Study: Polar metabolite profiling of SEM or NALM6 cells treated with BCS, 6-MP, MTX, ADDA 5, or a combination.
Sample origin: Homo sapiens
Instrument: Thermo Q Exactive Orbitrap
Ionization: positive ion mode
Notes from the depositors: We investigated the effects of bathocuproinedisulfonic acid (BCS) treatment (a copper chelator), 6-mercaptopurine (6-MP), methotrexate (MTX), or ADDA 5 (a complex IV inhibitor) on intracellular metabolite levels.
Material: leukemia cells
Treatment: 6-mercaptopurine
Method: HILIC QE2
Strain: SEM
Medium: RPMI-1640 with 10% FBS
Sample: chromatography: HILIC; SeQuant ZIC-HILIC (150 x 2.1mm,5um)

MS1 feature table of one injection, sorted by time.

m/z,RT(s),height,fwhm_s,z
293.174,121,7.2e5,10,-
675.542,121,7.1e5,19,1
193.122,121,6.0e5,14,-
251.200,121,5.1e5,13,-
105.033,121,5.1e5,13,-
549.978,121,4.4e5,12,-
331.002,121,4.3e5,13,-
269.211,121,4.2e5,14,-
502.041,121,3.8e5,12,-
650.439,121,3.8e5,13,-
251.000,121,3.5e5,14,-
295.227,121,3.3e5,10,-
294.206,121,3.1e5,12,-
381.311,121,3.0e5,13,-
305.268,121,2.9e5,10,-
678.506,121,2.8e5,17,-
265.180,121,2.7e5,15,-
678.469,121,2.7e5,10,-
360.180,121,2.5e5,12,-
115.075,121,2.1e5,19,-
370.331,121,2.1e5,10,-
717.590,121,2.1e5,14,-
261.242,121,1.8e5,7,-
277.200,122,4.9e5,19,-
288.253,122,3.6e5,13,-
181.122,122,3.6e5,19,-
281.174,122,2.7e5,13,-
550.351,122,2.7e5,10,-
344.206,122,2.1e5,6,-
210.185,122,2.0e5,17,-
276.195,124,1.1e6,238,-
243.183,124,1.1e6,15,2
280.136,124,8.9e5,135,1
501.115,124,6.0e5,13,-
502.293,124,5.8e5,10,-
195.138,124,4.7e5,28,-
572.334,124,4.3e5,15,-
439.353,124,4.2e5,19,-
237.185,124,3.8e5,17,-
239.164,124,3.5e5,9,-
213.149,124,2.9e5,6,-
235.154,124,2.5e5,7,-
284.295,124,2.4e5,26,-
280.263,124,2.3e5,20,-
425.337,124,2.3e5,12,-
233.175,124,2.3e5,15,-
256.227,124,2.2e5,15,-
121.101,124,1.9e5,22,-
191.164,124,1.7e5,19,-
199.133,124,1.6e5,6,-
309.227,125,7.8e5,13,-
193.159,125,7.0e5,22,-
209.060,125,6.0e5,12,-
269.138,125,5.4e5,12,-
167.107,125,4.8e5,13,-
546.356,125,4.5e5,17,-
255.159,125,4.3e5,12,-
568.340,125,4.2e5,15,-
278.094,125,3.7e5,12,-
223.169,125,3.5e5,20,-
570.355,125,3.5e5,16,-
101.060,125,3.3e5,19,-
249.185,125,3.0e5,17,-
291.253,125,2.7e5,13,-
205.159,125,2.6e5,16,-
185.117,125,2.5e5,7,-
135.117,125,2.4e5,36,-
253.216,125,2.4e5,12,-
109.101,125,2.2e5,28,-
125.096,125,1.6e5,22,-
192.138,127,8.4e5,15,-
330.054,127,7.7e5,22,-
378.987,127,6.8e5,15,-
175.148,127,6.8e5,17,-
211.169,127,6.0e5,19,-
332.070,127,4.8e5,13,-
225.148,127,3.3e5,15,-
464.283,127,3.1e5,16,-
153.091,127,2.7e5,20,-
179.143,127,2.6e5,12,-
508.376,127,2.6e5,15,-
972.732,127,2.2e5,19,-
397.306,127,2.0e5,7,-
272.222,128,6.9e5,13,-
217.107,128,5.9e5,15,-
295.211,128,3.4e5,12,-
173.081,128,3.3e5,10,-
487.099,128,2.9e5,12,-
482.324,128,2.9e5,10,-
123.117,128,2.7e5,32,-
207.159,128,2.6e5,7,-
161.132,128,2.4e5,17,-
179.107,128,2.1e5,25,-
177.127,128,2.0e5,25,-
200.165,128,2.0e5,22,-
95.085,128,1.8e5,19,-
178.123,129,1.1e6,113,-
357.087,129,1.1e6,12,-
163.133,129,8.1e5,10,-
296.131,129,7.9e5,255,-
214.180,129,7.5e5,25,-
242.175,129,5.6e5,12,-
356.014,129,4.8e5,12,-
380.165,129,4.8e5,16,-
307.111,129,4.6e5,10,-
123.080,129,4.6e5,31,-
91.054,129,4.6e5,13,-
352.132,129,3.9e5,10,-
211.097,129,2.9e5,12,-
393.159,129,2.9e5,13,-
520.339,129,2.8e5,13,-
151.112,129,2.3e5,22,-
373.061,129,2.1e5,10,-
211.133,129,2.1e5,22,-
241.143,129,2.0e5,15,-
207.138,129,2.0e5,17,-
165.127,129,2.0e5,9,-
241.170,129,1.8e5,13,-
114.037,131,9.5e5,10,-
318.054,131,8.5e5,12,-
225.196,131,6.3e5,19,-
240.196,131,5.7e5,12,-
250.063,131,5.1e5,12,-
473.083,131,4.5e5,17,-
378.075,131,4.1e5,25,-
494.324,131,4.1e5,15,-
220.133,131,3.5e5,13,-
258.206,131,3.4e5,19,-
137.096,131,3.3e5,22,-
133.101,131,2.9e5,31,-
139.112,131,2.2e5,17,-
480.345,131,2.0e5,10,-
482.361,131,1.9e5,6,-
403.124,132,1.1e6,13,1
189.069,132,3.7e5,9,-
150.128,132,3.3e5,135,-
340.211,132,2.3e5,15,-
288.289,132,2.2e5,18,-
199.169,132,1.8e5,7,-
228.159,132,1.7e5,10,-
216.196,134,9.8e5,12,-
209.154,134,8.3e5,25,-
124.112,134,6.4e5,10,-
302.243,134,4.6e5,12,-
191.143,134,4.3e5,20,-
432.280,134,3.6e5,12,-
209.092,134,3.5e5,16,-
245.175,134,3.1e5,9,-
155.107,134,2.3e5,22,-
257.222,134,2.2e5,9,-
266.172,135,1.0e6,12,-
309.126,135,9.4e5,12,1
227.164,135,6.4e5,13,-
138.128,135,5.9e5,10,-
237.169,135,5.6e5,12,-
173.133,135,5.4e5,13,-
190.159,135,3.5e5,9,-
476.307,135,2.9e5,10,-
432.310,135,2.9e5,12,-
227.178,135,2.4e5,7,-
414.300,135,2.4e5,9,-
289.248,135,2.1e5,9,-
320.070,135,1.9e5,7,-
164.143,135,1.8e5,19,-
210.185,135,1.7e5,9,-
343.295,137,6.6e5,13,-
358.368,137,3.8e5,37,-
243.206,137,3.0e5,9,-
240.232,137,2.6e5,9,-
514.140,137,2.1e5,7,-
799.601,137,1.6e5,9,-
215.128,137,1.5e5,10,-
213.149,137,1.4e5,13,-
388.254,138,5.8e5,12,-
236.047,138,4.7e5,10,-
252.098,138,3.8e5,9,-
395.995,138,3.4e5,9,-
183.102,138,3.0e5,19,-
431.102,138,2.9e5,22,-
297.135,138,2.1e5,29,-
223.154,138,1.7e5,6,-
331.058,138,1.5e5,9,-
344.228,140,9.6e5,10,-
232.108,140,4.4e5,18,-
327.201,140,3.8e5,7,-
194.154,140,3.7e5,9,-
117.091,140,2.7e5,16,-
274.274,140,2.6e5,10,-
193.061,140,2.0e5,6,-
281.139,140,1.8e5,7,-
166.159,141,8.1e5,9,-
184.170,141,8.0e5,10,-
248.103,141,6.1e5,16,-
149.133,141,3.3e5,7,-
167.143,141,2.8e5,9,-
260.185,141,2.2e5,16,-
400.243,143,7.8e5,12,-
516.009,143,4.0e5,10,-
172.133,143,3.9e5,18,-
300.289,143,2.7e5,20,-
